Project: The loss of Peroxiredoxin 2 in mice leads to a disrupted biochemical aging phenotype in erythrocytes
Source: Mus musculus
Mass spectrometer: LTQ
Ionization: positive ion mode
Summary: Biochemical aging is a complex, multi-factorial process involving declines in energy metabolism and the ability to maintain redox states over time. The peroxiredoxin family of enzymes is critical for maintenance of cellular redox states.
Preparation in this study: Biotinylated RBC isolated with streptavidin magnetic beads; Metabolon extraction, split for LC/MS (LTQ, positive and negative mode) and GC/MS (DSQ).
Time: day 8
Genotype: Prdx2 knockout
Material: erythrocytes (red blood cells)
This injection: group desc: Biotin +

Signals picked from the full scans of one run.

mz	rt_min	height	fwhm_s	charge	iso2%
362.0	5.14	1.6e5	2	-	-
684.9	5.14	1.2e5	2	1	-
216.1	5.14	9.6e4	2	-	-
428.4	5.16	2.3e5	2	1	-
412.0	5.16	8.2e4	6	-	-
319.3	5.16	7.8e4	2	-	-
246.0	5.16	5.1e6	2	1	2
277.9	5.16	3.2e6	2	1	2
229.2	5.16	1.4e6	2	1	-
283.2	5.16	1.4e6	2	1	3
277.2	5.16	8.8e5	2	-	-
228.4	5.16	3.9e5	1	-	-
542.4	5.16	1.4e5	2	1	-
700.6	5.16	9.9e4	2	1	16
260.0	5.16	9.9e4	2	-	-
292.1	5.16	7.7e4	2	-	-
251.2	5.17	3.1e5	2	1	-
762.3	5.18	2.4e5	2	1	22
354.2	5.18	1.5e7	2	1	3
359.3	5.18	5.0e6	2	1	3
336.9	5.18	6.6e5	2	1	-
368.3	5.18	1.0e5	3	-	-
794.2	5.18	8.1e4	3	1	-
384.2	5.19	2.4e5	3	-	-
389.3	5.19	1.5e5	2	-	-
377.3	5.20	4.2e5	2	1	-
340.8	5.20	1.5e5	2	-	-
732.4	5.20	1.5e5	2	1	-
375.2	5.20	9.0e4	3	-	-
324.4	5.20	2.7e7	2	1	3
323.6	5.20	3.9e6	2	-	-
647.1	5.20	2.9e6	1	1	7
346.3	5.20	2.8e6	2	1	4
669.2	5.20	1.9e6	2	1	9
668.3	5.20	5.4e5	2	-	-
322.5	5.20	3.6e5	2	-	-
345.4	5.20	3.4e5	2	-	-
383.0	5.20	1.7e5	3	-	-
321.4	5.20	1.2e5	2	-	-
832.2	5.20	1.2e5	15	-	-
836.5	5.20	1.0e5	3	1	-
764.0	5.20	9.7e4	2	-	-
992.7	5.20	9.7e4	1	1	-
764.8	5.20	8.3e4	2	-	-
667.1	5.20	8.1e4	2	-	-
746.3	5.21	8.1e5	2	1	14
382.3	5.21	1.0e5	2	-	-
778.0	5.21	1.7e5	2	1	12
276.0	5.22	1.0e5	1	-	-
320.2	5.22	1.0e5	2	-	-
260.0	5.24	4.0e5	2	1	-
297.2	5.24	1.6e5	2	1	-
367.3	5.24	1.4e5	2	-	-
291.9	5.24	1.2e5	2	-	-
760.4	5.24	9.0e4	2	1	-
362.1	5.24	8.6e4	2	-	-
358.2	5.24	8.4e4	2	-	-
243.2	5.25	1.1e5	2	-	-
258.1	5.25	8.4e4	2	-	-
445.3	5.25	1.7e5	5	1	-
394.5	5.25	1.4e5	5	-	-
422.5	5.26	1.1e5	6	-	-
774.4	5.26	9.6e4	2	1	-
423.2	5.27	4.2e5	4	1	-
857.9	5.27	1.6e5	4	-	-
833.3	5.27	1.1e5	17	-	-
440.1	5.27	1.1e5	8	-	-
439.0	5.27	1.1e5	3	-	-
272.1	5.27	9.5e4	2	-	-
482.0	5.27	9.4e4	6	1	-
436.9	5.27	7.8e4	2	-	-
863.0	5.27	2.5e5	3	1	19
322.3	5.27	2.2e5	2	-	-
857.3	5.27	1.8e5	4	-	-
329.3	5.27	1.6e5	2	-	-
752.7	5.27	1.2e5	3	1	28
411.6	5.27	8.0e4	4	-	-
867.1	5.27	7.9e4	3	1	-
419.1	5.28	1.2e6	5	1	-
329.9	5.28	8.7e5	2	1	-
441.3	5.28	3.1e5	6	1	-
335.2	5.28	2.0e5	2	1	-
858.4	5.28	2.0e5	3	-	-
313.1	5.28	1.9e5	2	1	-
477.9	5.28	1.8e5	5	1	-
439.7	5.28	1.4e5	6	-	-
747.5	5.28	1.2e5	2	1	-
372.0	5.28	1.2e5	2	-	-
746.6	5.28	8.3e4	2	-	-
858.9	5.29	4.8e5	4	1	19
853.5	5.29	1.7e5	3	1	-
862.2	5.29	9.5e4	3	-	-
290.1	5.29	9.2e4	2	-	-
856.4	5.29	7.8e4	2	-	-
435.6	5.29	3.4e5	5	1	-
338.0	5.29	1.5e5	2	1	-
835.0	5.29	1.4e5	4	1	-
295.4	5.29	1.0e5	1	-	-
412.1	5.29	9.1e4	10	-	-
279.0	5.30	7.8e5	2	1	-
853.2	5.30	2.0e5	3	1	-
301.2	5.30	1.5e5	2	-	-
718.7	5.30	1.4e5	2	1	-
375.4	5.31	7.4e4	3	-	-
274.1	5.31	5.2e5	2	1	-
257.1	5.31	2.2e5	2	1	-
386.1	5.31	1.8e5	2	-	-
311.3	5.31	1.6e5	2	-	-
399.2	5.31	1.6e5	2	-	-
273.4	5.31	1.5e5	3	-	-
421.2	5.31	1.0e5	4	-	-
387.3	5.31	8.0e4	7	-	-
199.0	5.33	1.2e5	46	-	-
286.1	5.33	8.2e4	4	-	-
405.2	5.35	1.8e5	2	1	-
376.1	5.35	1.4e5	2	-	-
756.5	5.35	8.7e4	2	-	-
381.3	5.35	8.6e4	4	-	-
400.1	5.35	6.6e5	2	1	15
290.1	5.35	1.8e5	2	1	-
396.1	5.37	1.0e6	3	1	-
550.7	5.37	2.2e5	2	1	-
344.2	5.37	9.4e4	3	-	-
380.1	5.37	1.6e5	2	-	-
302.1	5.37	1.4e5	2	-	-
288.1	5.37	9.5e4	2	-	-
271.2	5.37	8.2e4	2	-	-
382.2	5.37	8.1e4	6	-	-
385.4	5.37	7.4e4	3	-	-
520.1	5.38	4.5e5	2	1	13
304.1	5.38	2.5e5	2	1	-
525.4	5.38	1.8e5	2	-	-
394.5	5.38	1.0e5	4	-	-
303.4	5.38	8.0e4	2	-	-
214.3	5.40	1.6e5	2	1	-
348.1	5.40	7.9e4	2	-	-
811.5	5.41	1.7e5	12	-	-
472.1	5.42	5.4e5	2	1	8
380.2	5.42	1.5e5	2	-	-
477.4	5.42	1.2e5	2	-	-
410.3	5.42	9.8e4	5	-	-
400.2	5.42	1.3e5	3	-	-
444.1	5.42	1.3e5	3	-	-
526.2	5.43	9.2e5	2	1	-
548.3	5.43	1.7e5	2	1	-
812.5	5.44	5.7e5	8	1	-
470.2	5.44	2.4e5	2	-	-
524.3	5.44	2.2e5	2	-	-
544.3	5.44	1.6e5	2	1	-
438.3	5.44	7.5e4	2	-	-
502.1	5.44	1.6e6	2	1	-
478.1	5.45	1.7e5	2	-	-
542.3	5.45	1.0e5	2	-	-
521.4	5.45	1.0e5	2	-	-
810.8	5.45	8.2e4	3	-	-
722.4	5.46	9.0e4	2	1	-
379.1	5.46	7.4e4	2	-	-
414.2	5.46	9.6e5	2	1	7
426.1	5.46	4.3e5	3	1	-
678.4	5.46	1.5e5	2	-	-
458.2	5.47	5.6e5	2	1	-
382.2	5.47	2.2e5	1	-	-
528.1	5.47	2.2e5	1	1	24
463.4	5.47	2.0e5	2	1	-
590.4	5.47	1.7e5	2	1	-
546.3	5.47	1.6e5	2	1	-
318.1	5.47	1.5e5	3	1	-
411.3	5.47	1.3e5	6	-	-
814.5	5.47	1.1e5	12	-	-
431.3	5.47	8.6e4	7	-	-
634.5	5.48	1.4e5	2	-	-
507.4	5.48	1.0e5	2	1	29
307.0	5.48	1.5e6	2	1	4
365.9	5.48	3.4e5	2	-	-
329.2	5.48	3.1e5	2	1	-
323.3	5.48	2.1e5	3	-	-
370.2	5.48	1.4e5	2	1	-
322.3	5.48	7.6e4	3	-	-
470.1	5.49	5.6e5	1	1	-
636.3	5.49	1.3e5	7	-	-
475.3	5.49	1.0e5	2	-	-
365.2	5.49	7.5e4	2	-	-
504.2	5.49	8.9e4	5	1	-
828.6	5.50	1.5e5	2	1	-
830.5	5.50	9.7e4	2	-	-
320.1	5.50	8.1e4	2	-	-
303.2	5.51	9.2e4	2	-	-
302.1	5.51	7.7e4	2	-	-
428.2	5.51	8.2e5	2	1	7
496.3	5.51	4.9e5	2	1	10
427.5	5.51	2.7e5	2	-	-
425.4	5.51	2.0e5	2	-	-
518.3	5.51	1.9e5	2	-	-
454.0	5.52	2.2e5	2	1	-
420.2	5.52	2.2e5	2	1	-
394.5	5.52	9.4e4	3	-	-
472.2	5.52	7.2e4	2	-	-
433.4	5.53	1.7e5	3	-	-
411.0	5.53	1.0e5	4	-	-
434.3	5.53	9.2e4	3	-	-
362.0	5.53	4.5e5	3	1	8
367.3	5.53	1.8e5	3	1	-
522.3	5.53	1.3e5	2	1	-
345.1	5.53	1.2e5	3	-	-
361.4	5.53	1.1e5	3	-	-
530.2	5.54	7.9e5	2	1	7
544.3	5.54	3.7e5	1	-	-
552.3	5.54	1.9e5	2	1	-
332.1	5.54	1.2e5	2	-	-
837.6	5.55	8.4e5	2	1	12
834.6	5.55	8.2e5	2	1	-
768.5	5.55	6.8e5	2	1	17
480.1	5.55	4.9e5	2	1	10
815.5	5.55	2.9e5	7	1	25
469.4	5.55	2.6e5	2	-	-
417.4	5.55	1.8e5	2	-	-
441.4	5.55	1.6e5	2	-	-
502.3	5.55	1.4e5	2	-	-
746.5	5.55	1.1e5	9	1	29
378.4	5.55	1.1e5	2	-	-
796.6	5.55	9.6e4	3	1	-
844.5	5.55	8.5e4	2	1	-
648.5	5.55	8.3e4	2	1	-
819.6	5.55	7.6e4	2	1	-
518.3	5.55	1.1e6	2	1	8
496.4	5.55	5.6e5	2	1	-
411.4	5.55	1.4e5	20	-	-
413.3	5.55	1.1e5	2	-	-
808.4	5.55	9.0e4	3	-	-
407.4	5.55	7.9e4	11	-	-
356.2	5.56	2.1e5	3	1	-
340.2	5.56	2.1e5	2	-	-
341.3	5.56	8.3e4	2	-	-
380.3	5.56	7.6e4	2	-	-
464.2	5.57	3.6e5	3	1	-
336.2	5.57	1.0e5	2	-	-
328.2	5.57	7.4e4	5	-	-
292.2	5.57	7.3e4	2	-	-
442.1	5.57	3.4e6	2	1	5
447.4	5.57	6.3e5	2	1	11
454.1	5.57	1.7e5	3	-	-
484.0	5.57	1.4e5	2	1	-
870.2	5.57	7.6e4	2	-	-
346.1	5.58	1.1e5	3	1	-
270.3	5.58	1.0e5	2	-	-
806.4	5.60	8.8e4	3	1	-
703.4	5.61	1.2e5	3	-	-
650.3	5.61	9.5e4	2	1	16
704.4	5.61	9.4e4	2	1	20
725.6	5.61	8.7e4	3	1	-
404.1	5.62	9.1e4	2	-	-
497.4	5.63	1.4e5	2	-	-
723.5	5.63	8.5e4	3	1	-
891.2	5.63	7.3e4	2	-	-
456.2	5.64	1.7e7	2	1	5
461.4	5.64	3.3e6	2	1	5
439.2	5.64	5.0e5	2	1	-
898.5	5.64	4.5e5	2	1	-
497.9	5.64	4.4e5	2	1	6
394.4	5.64	1.4e5	10	-	-
161.0	5.66	7.2e4	40	-	-
752.6	5.66	1.8e5	2	1	21
330.1	5.67	2.5e5	2	1	-
282.3	5.68	7.6e4	2	-	-
435.4	5.69	7.5e4	19	-	-
818.5	5.70	2.6e5	5	1	24
419.1	5.70	2.5e5	14	1	-
781.6	5.70	1.9e5	3	-	-
796.5	5.70	2.6e5	6	1	19
470.2	5.71	2.4e6	2	1	6
475.4	5.71	3.4e5	2	1	-
512.0	5.71	8.1e4	2	1	-
453.3	5.71	7.7e4	3	-	-
458.2	5.72	9.4e4	2	-	-
384.2	5.73	1.4e5	3	-	-
811.1	5.73	1.4e5	2	-	-
385.3	5.73	7.5e4	3	-	-
548.1	5.74	6.0e5	2	1	10
524.4	5.74	2.3e5	2	1	9
547.5	5.74	1.8e5	2	-	-
546.3	5.74	1.2e5	2	-	-
810.3	5.74	9.9e4	3	-	-
399.2	5.74	7.7e4	2	-	-
411.8	5.75	8.5e4	3	-	-
663.1	5.76	8.2e4	7	-	-
782.4	5.77	1.8e5	4	1	-
839.7	5.77	1.2e5	4	1	-
440.1	5.78	5.5e5	2	1	-
804.5	5.78	1.3e5	5	1	-
439.4	5.78	1.1e5	2	-	-
482.1	5.78	9.1e4	2	-	-
445.3	5.78	7.4e4	3	1	-
101.2	5.78	8.5e4	44	-	-
370.1	5.79	2.3e5	2	1	-
343.9	5.79	8.5e4	4	1	-
484.1	5.80	2.3e6	2	1	5
489.4	5.80	4.4e5	2	1	8
868.5	5.81	8.6e4	4	1	-
102.2	5.82	3.6e5	26	1	-
362.1	5.82	7.6e4	4	1	-
370.0	5.84	4.9e5	2	1	-
375.3	5.84	8.2e4	2	1	-
130.2	5.84	9.3e4	47	-	-
369.5	5.84	7.9e4	6	-	-
834.5	5.86	9.3e4	8	-	-
809.5	5.86	3.2e5	3	1	27
838.5	5.86	1.0e5	9	-	-
663.0	5.86	7.6e4	6	-	-
860.5	5.87	1.6e5	3	1	-
781.5	5.87	1.6e5	7	-	-
766.3	5.88	8.5e4	5	-	-
498.2	5.89	2.1e5	3	1	9
406.3	5.89	1.0e5	3	-	-
830.9	5.89	8.5e4	2	1	-
391.1	5.90	3.9e6	2	1	4
802.9	5.90	1.2e6	2	1	14
798.6	5.90	1.2e6	2	1	10
449.9	5.90	8.5e5	2	1	5
413.3	5.90	5.1e5	3	1	7
408.9	5.90	1.0e5	3	-	-
825.5	5.90	8.4e4	3	1	-
422.2	5.90	7.9e4	3	-	-
767.3	5.90	7.2e4	3	1	15
797.2	5.91	2.8e6	2	-	-
407.5	5.91	5.9e5	2	-	-
795.5	5.91	1.2e5	3	-	-
388.0	5.92	2.0e5	2	1	-
780.5	5.92	2.0e5	6	-	-
758.5	5.93	5.0e5	4	1	22
181.1	5.95	9.3e4	15	-	-
804.7	5.95	7.5e4	2	-	-
835.5	5.97	1.6e5	3	-	-
384.2	5.97	1.2e5	2	-	-
338.4	5.97	1.3e5	2	1	-
731.7	5.97	1.2e5	2	-	-
830.0	5.97	7.3e4	3	1	-
814.4	5.99	9.1e5	4	-	-
417.3	5.99	9.1e5	5	1	-
787.5	5.99	4.3e5	3	-	-
785.5	5.99	3.5e5	4	-	-
762.5	5.99	2.6e5	2	1	14
453.3	5.99	2.4e5	6	-	-
827.4	5.99	1.7e5	4	1	-
408.1	5.99	1.6e5	3	-	-
799.4	5.99	1.2e5	3	-	-
701.4	5.99	1.1e5	3	1	-
811.1	6.00	9.7e6	4	1	-
411.4	6.00	4.0e6	5	-	-
802.8	6.00	6.3e5	4	-	-
820.6	6.00	7.8e4	3	-	-
810.3	6.00	3.5e6	3	-	-
454.0	6.00	1.0e6	5	-	-
808.8	6.00	6.1e5	4	-	-
395.1	6.01	3.2e7	3	1	4
411.9	6.01	2.7e6	3	1	-
809.4	6.01	6.4e5	2	-	-
621.2	6.01	9.9e4	2	-	-
838.4	6.01	9.0e4	2	-	-
410.2	6.02	8.7e5	4	-	-
802.1	6.02	4.3e5	3	-	-
800.8	6.02	1.3e5	4	-	-
784.4	6.02	1.2e5	3	-	-
409.5	6.02	5.3e5	4	-	-
455.0	6.02	2.8e5	5	1	-
826.4	6.02	2.6e5	5	-	-
815.5	6.02	2.4e5	4	1	20
408.6	6.02	2.3e5	5	-	-
786.5	6.02	2.2e5	2	-	-
836.4	6.02	1.5e5	6	-	-
825.7	6.02	1.5e5	5	-	-
495.8	6.02	1.2e5	3	-	-
742.3	6.02	7.9e4	5	-	-
825.2	6.03	9.3e4	4	-	-
832.4	6.03	7.6e4	3	-	-
440.1	6.03	7.2e4	5	-	-
801.4	6.04	1.6e5	2	-	-
512.3	6.04	8.7e4	2	-	-
359.3	6.05	1.6e5	16	-	-
160.9	6.05	1.2e5	9	-	-
828.9	6.05	1.0e5	5	-	-
364.5	6.05	8.0e4	3	1	-
829.7	6.05	1.4e5	3	-	-
426.1	6.05	9.1e4	11	-	-
355.2	6.06	1.8e5	16	1	-
835.3	6.06	1.3e5	5	-	-
810.6	6.08	1.9e5	2	-	-
790.5	6.08	8.0e4	7	1	-
824.9	6.09	8.8e4	2	-	-
409.1	6.10	7.9e5	2	-	-
819.6	6.10	2.4e5	2	1	26
833.3	6.10	9.3e4	2	1	-
738.3	6.10	8.3e4	4	1	-
818.9	6.11	1.1e5	2	-	-
200.1	6.11	7.2e4	30	-	-
818.2	6.11	7.2e4	3	-	-
204.1	6.11	1.3e5	6	-	-
788.5	6.12	4.9e5	7	1	-
172.9	6.14	6.8e5	13	-	-
204.7	6.14	3.5e5	14	-	-
206.7	6.14	2.2e5	13	-	-
